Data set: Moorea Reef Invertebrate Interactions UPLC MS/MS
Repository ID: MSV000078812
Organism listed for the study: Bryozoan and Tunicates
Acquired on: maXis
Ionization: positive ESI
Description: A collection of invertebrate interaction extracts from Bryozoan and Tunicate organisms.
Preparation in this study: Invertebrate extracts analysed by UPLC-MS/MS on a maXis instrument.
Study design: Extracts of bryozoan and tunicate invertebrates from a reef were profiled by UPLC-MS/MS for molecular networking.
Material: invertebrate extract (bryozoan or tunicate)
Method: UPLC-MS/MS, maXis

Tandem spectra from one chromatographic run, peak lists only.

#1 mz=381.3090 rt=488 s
ProductMz	RA
360.264	31.57
333.247	38.82
332.220	52.64
331.216	53.27
313.206	100.00
295.193	76.32
281.212	32.89
276.258	32.89
267.209	31.57
266.270	30.27
266.186	30.27
255.216	36.18
240.183	32.89
223.148	30.93
212.150	34.86
209.128	32.23
194.973	30.27
181.096	31.57
169.101	49.34
155.088	30.93
143.082	53.96
111.114	34.20

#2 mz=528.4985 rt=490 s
ProductMz	RA
528.498	61.87
515.237	31.96
514.247	18.21
464.346	27.83
451.297	19.24
411.295	22.00
402.772	34.01
402.284	18.90
393.276	18.55
343.194	22.34
341.190	18.55
334.253	18.21
284.267	31.62
283.261	66.31
273.262	23.36
272.257	100.00
270.919	18.21
268.163	19.24
228.232	24.74
226.216	22.00
225.074	33.67
151.080	20.28

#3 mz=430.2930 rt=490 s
ProductMz	RA
430.290	100.00
428.337	8.49
427.468	7.67
427.335	10.00
421.420	5.81
409.276	5.93
405.242	5.12
387.253	5.12
365.317	4.88
336.212	6.05
319.173	5.23
318.165	4.88
313.206	4.88
311.300	8.26
273.314	5.47
261.132	5.70
243.133	5.00
214.018	5.23
158.956	5.12
151.143	5.12
133.101	5.93
125.131	5.12

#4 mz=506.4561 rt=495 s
ProductMz	RA
506.449	24.49
443.241	4.26
368.758	5.41
341.236	5.86
321.179	4.97
284.125	4.44
274.179	5.23
258.266	4.44
257.274	4.88
256.264	4.35
241.133	5.94
237.118	4.53
230.236	7.81
229.233	15.36
228.230	100.00
217.122	4.61
213.155	4.97
201.201	14.55
200.201	41.53
197.136	4.26
141.185	4.26
58.999	4.17

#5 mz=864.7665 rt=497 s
ProductMz	RA
577.474	3.50
571.223	3.64
508.454	11.30
507.453	43.73
506.453	100.00
506.386	3.50
501.561	3.43
483.320	7.07
483.263	3.35
482.201	4.15
477.322	3.79
466.262	4.08
465.246	8.82
448.685	3.72
424.828	3.57
381.300	8.89
267.183	3.57
266.170	5.54
244.991	3.57
229.232	3.35
184.073	10.28
178.118	3.43

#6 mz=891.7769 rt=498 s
ProductMz	RA
846.107	6.88
783.547	6.60
606.400	6.74
533.213	7.59
530.332	6.60
508.458	13.49
507.455	37.35
506.454	100.00
453.361	8.15
448.226	7.45
405.318	6.88
359.252	8.57
314.192	8.57
303.154	6.74
266.171	14.33
250.177	23.03
236.161	7.87
223.175	7.03
221.176	44.80
185.084	7.87
104.104	6.74
71.094	7.17

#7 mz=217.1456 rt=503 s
ProductMz	RA
200.928	36.35
171.956	30.57
167.023	30.57
153.825	33.06
152.956	28.93
131.001	100.00
117.994	42.14
115.912	27.27
112.992	33.06
103.956	34.72
98.972	39.67

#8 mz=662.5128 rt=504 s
ProductMz	RA
660.293	13.76
623.406	11.47
522.499	56.88
521.490	100.00
472.351	11.69
435.256	11.01
384.311	11.24
382.304	11.93
381.296	35.08
317.204	12.84
306.140	15.37
303.140	11.93
293.284	15.14
269.255	12.84
263.096	11.24
254.247	10.78
227.844	15.37
213.062	10.78
184.072	22.02
173.021	10.78
153.158	11.69
98.103	14.45

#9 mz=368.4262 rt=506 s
ProductMz	RA
368.423	100.00
366.314	5.16
355.365	5.16
341.231	6.77
310.288	5.16
309.203	6.93
301.874	6.77
278.311	7.10
275.908	5.81
269.092	7.26
268.971	5.81
187.078	9.68
184.068	6.93
183.801	5.81
165.057	6.77
160.119	7.74
159.195	5.65
158.097	6.77
157.098	6.61
153.103	6.45
144.104	6.93
124.014	6.77

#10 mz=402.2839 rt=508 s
ProductMz	RA
399.326	46.80
386.205	51.07
363.358	58.50
343.208	44.68
342.185	65.97
341.198	52.15
327.225	42.55
284.270	43.63
283.277	53.17
270.156	63.82
261.161	62.74
259.159	46.80
254.143	47.88
252.146	43.63
240.097	50.00
236.135	58.50
193.042	44.68
185.076	48.93
184.070	100.00
180.956	43.63
173.097	58.50
156.041	64.89

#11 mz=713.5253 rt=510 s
ProductMz	RA
676.265	8.54
675.261	7.28
670.410	6.58
655.461	7.14
575.574	6.58
421.257	6.86
378.272	8.12
374.229	6.58
368.869	7.98
358.306	12.46
353.304	6.72
339.286	25.49
293.280	6.86
277.175	7.70
265.133	7.00
185.071	11.35
184.072	100.00
164.001	7.84
163.151	6.58
125.133	7.98
110.106	7.00
97.099	7.00

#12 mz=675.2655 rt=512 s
ProductMz	RA
675.259	100.00
619.305	18.64
521.193	22.46
449.377	18.64
404.846	18.23
389.196	20.76
365.264	19.49
364.318	19.49
362.170	22.46
327.192	20.76
288.926	19.49
284.287	19.07
282.274	20.34
274.324	20.76
269.186	20.76
235.179	21.61
229.073	22.46
207.109	22.46
184.072	55.91
150.113	19.49
147.109	22.46
135.003	19.49

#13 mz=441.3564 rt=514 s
ProductMz	RA
439.341	56.04
439.231	59.08
407.315	72.68
402.285	84.82
393.268	78.75
384.315	56.04
382.372	66.67
367.190	60.60
330.887	56.04
308.112	62.11
289.169	95.45
262.171	60.60
261.159	100.00
249.077	63.63
247.100	60.60
243.145	90.89
235.121	56.04
197.095	71.22
185.041	56.04
183.135	54.53
169.101	90.89
157.099	66.67

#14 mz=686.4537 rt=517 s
ProductMz	RA
684.597	94.57
684.543	59.77
684.466	100.00
683.548	70.64
617.432	53.25
549.321	67.36
530.283	53.25
501.272	55.43
417.177	51.06
374.287	51.06
353.301	55.43
352.242	58.68
323.260	72.83
314.740	51.06
311.254	59.77
298.174	56.49
274.274	65.21
263.154	54.34
232.121	51.06
226.956	60.87
188.100	58.68
164.009	90.19

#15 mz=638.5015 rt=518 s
ProductMz	RA
638.499	100.00
636.379	25.24
635.378	17.02
625.241	10.13
369.309	15.10
338.340	15.49
338.263	12.62
337.332	22.95
336.328	37.67
326.653	10.71
317.147	11.28
310.159	10.33
306.258	11.09
279.248	11.09
252.089	15.30
251.093	13.38
205.176	10.52
201.927	9.75
177.116	9.75
148.013	10.71
129.098	9.75
124.940	10.90

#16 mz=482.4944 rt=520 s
ProductMz	RA
482.488	12.73
479.536	7.92
453.485	7.30
451.468	38.21
450.465	100.00
312.194	7.76
311.300	12.73
309.336	6.99
298.986	7.92
296.292	11.65
283.261	7.92
225.108	6.99
218.208	7.76
212.233	7.76
208.968	9.31
201.074	9.16
184.075	8.54
149.133	6.68
140.138	7.30
125.095	6.68
123.121	8.23
97.095	7.14

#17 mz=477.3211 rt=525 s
ProductMz	RA
477.318	100.00
475.412	19.37
475.260	23.88
450.465	36.04
439.322	20.72
413.261	18.92
366.198	43.24
365.192	53.17
343.236	23.43
317.058	24.33
296.284	21.17
278.162	17.57
276.218	13.96
253.067	26.12
231.929	21.17
199.113	17.11
171.063	19.82
165.044	19.82
154.053	23.88
153.055	48.66
143.082	21.17
95.892	22.97

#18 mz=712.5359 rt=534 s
ProductMz	RA
710.593	9.19
694.529	12.65
533.476	11.05
532.462	8.79
514.455	18.91
378.277	16.25
369.315	20.24
368.314	32.89
339.288	17.71
335.258	18.77
292.157	8.12
272.259	21.84
261.234	12.12
260.236	44.87
244.213	9.45
243.209	39.82
231.206	9.72
185.073	12.92
184.072	100.00
144.078	8.26
95.088	9.06
63.095	8.26

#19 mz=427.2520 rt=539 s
ProductMz	RA
281.071	26.83
267.068	24.39
265.070	37.79
263.061	24.39
247.062	68.70
247.011	23.99
231.011	22.77
230.009	27.64
228.999	45.53
214.986	55.71
214.008	24.39
213.008	41.46
210.984	43.51
199.988	34.16
198.989	30.49
196.973	76.42
194.995	100.00
181.984	31.30
180.979	55.27
178.999	80.08
164.984	69.53
140.831	22.77

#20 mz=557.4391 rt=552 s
ProductMz	RA
557.440	100.00
538.519	10.61
516.839	11.04
514.946	9.95
477.322	10.17
398.341	8.23
364.235	9.09
320.703	8.87
319.230	11.69
317.285	8.44
311.298	8.66
308.015	8.66
300.292	15.15
285.293	9.95
282.281	9.09
256.263	13.85
249.115	8.23
241.922	9.52
237.114	18.62
227.141	8.44
219.020	9.09
159.079	11.69

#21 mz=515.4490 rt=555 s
ProductMz	RA
513.502	34.06
513.408	100.00
512.500	27.81
488.314	17.50
477.822	13.12
450.550	12.19
370.885	19.07
363.290	18.13
359.377	11.56
312.344	11.56
312.295	11.56
284.256	11.88
283.267	25.32
257.272	14.38
256.258	26.56
228.231	18.43
183.063	12.19
144.932	14.69
125.131	18.13
120.003	14.38
117.055	64.06
63.999	11.88

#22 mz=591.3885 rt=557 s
ProductMz	RA
591.386	100.00
535.331	12.06
533.386	16.83
522.216	12.82
481.270	17.59
480.256	15.08
477.327	13.32
475.560	13.82
471.345	12.56
346.861	11.56
309.196	12.56
255.153	11.30
249.108	11.30
235.091	13.82
229.061	11.81
226.956	15.33
197.162	14.58
184.076	12.82
175.031	12.56
163.070	13.32
151.116	11.30
125.031	16.08

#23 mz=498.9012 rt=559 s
ProductMz	RA
497.323	27.47
496.917	27.47
496.337	22.53
429.288	24.65
421.302	26.05
409.232	33.11
388.271	33.11
365.249	28.17
348.117	22.53
322.268	39.43
311.296	45.07
303.858	29.57
277.151	42.26
240.276	29.57
226.953	98.58
212.236	45.78
180.107	33.81
158.963	100.00
157.036	30.27
102.931	43.65
80.954	28.17
54.992	23.24

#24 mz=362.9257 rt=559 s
ProductMz	RA
361.225	54.15
361.189	27.81
305.177	42.85
281.209	33.08
274.252	22.56
265.185	27.81
265.162	20.30
264.265	35.33
251.181	27.08
213.858	18.04
211.144	34.59
197.137	36.08
197.047	26.32
190.154	29.32
159.979	39.09
158.962	100.00
158.105	20.30
149.023	27.08
147.116	24.82
137.131	27.81
105.064	30.08
64.947	28.56

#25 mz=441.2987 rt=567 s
ProductMz	RA
441.295	100.00
439.348	31.20
423.198	29.79
372.161	19.15
353.369	29.79
334.322	20.57
316.180	19.86
315.230	14.18
315.202	34.74
315.156	74.46
297.162	29.79
287.177	26.25
239.875	19.86
203.062	19.86
189.009	14.89
184.892	22.69
184.070	29.08
171.005	25.54
123.090	28.37
123.039	21.28
119.052	29.08
109.098	27.66

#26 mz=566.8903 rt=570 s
ProductMz	RA
565.357	29.74
564.392	33.79
515.307	23.43
455.244	22.52
453.209	22.97
431.723	25.68
405.226	23.88
357.299	26.59
339.349	26.59
323.243	24.78
311.283	30.18
309.283	36.04
280.159	23.43
271.236	22.07
255.234	22.52
226.953	100.00
207.103	23.43
182.101	22.07
158.967	36.04
146.115	23.88
111.118	29.27
107.086	23.43

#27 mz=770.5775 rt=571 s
ProductMz	RA
770.573	31.69
768.565	6.00
767.587	7.15
766.576	6.20
731.225	4.11
708.495	8.03
707.499	6.14
571.510	4.11
564.535	4.92
405.299	5.46
362.926	6.20
352.190	4.05
281.155	4.79
226.950	13.76
207.999	8.90
186.076	5.87
185.075	10.18
184.073	100.00
168.076	5.80
164.004	8.43
146.979	4.05
124.999	5.46

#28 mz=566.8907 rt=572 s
ProductMz	RA
565.345	10.42
564.416	11.08
310.308	14.20
309.273	14.64
285.316	11.31
283.261	12.87
282.277	9.98
279.244	10.42
258.266	9.98
227.951	10.86
226.992	9.98
226.950	100.00
193.155	10.20
175.113	11.75
159.963	10.20
158.963	46.56
145.099	9.98
129.079	11.98
119.087	23.50
116.051	12.19
105.072	11.53
55.982	10.86

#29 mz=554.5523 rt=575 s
ProductMz	RA
554.547	98.29
552.624	16.10
551.700	17.47
486.360	15.76
352.865	15.41
325.304	32.54
312.299	20.54
311.296	67.14
311.263	16.44
310.162	16.10
305.083	16.44
300.887	18.15
298.322	15.76
297.280	29.44
285.296	22.27
284.292	53.76
283.259	100.00
271.284	29.79
270.276	57.86
257.263	17.47
244.235	20.89
158.966	16.10

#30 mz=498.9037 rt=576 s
ProductMz	RA
497.325	18.55
496.372	20.81
496.182	21.26
456.355	22.62
357.145	16.75
311.301	16.75
310.733	17.65
292.936	23.54
255.121	19.01
251.090	23.07
240.266	19.01
227.958	32.57
226.955	23.99
181.046	59.28
177.159	16.75
162.943	20.81
158.963	100.00
153.054	22.62
137.061	24.89
109.063	20.36
104.106	20.36
90.973	18.10
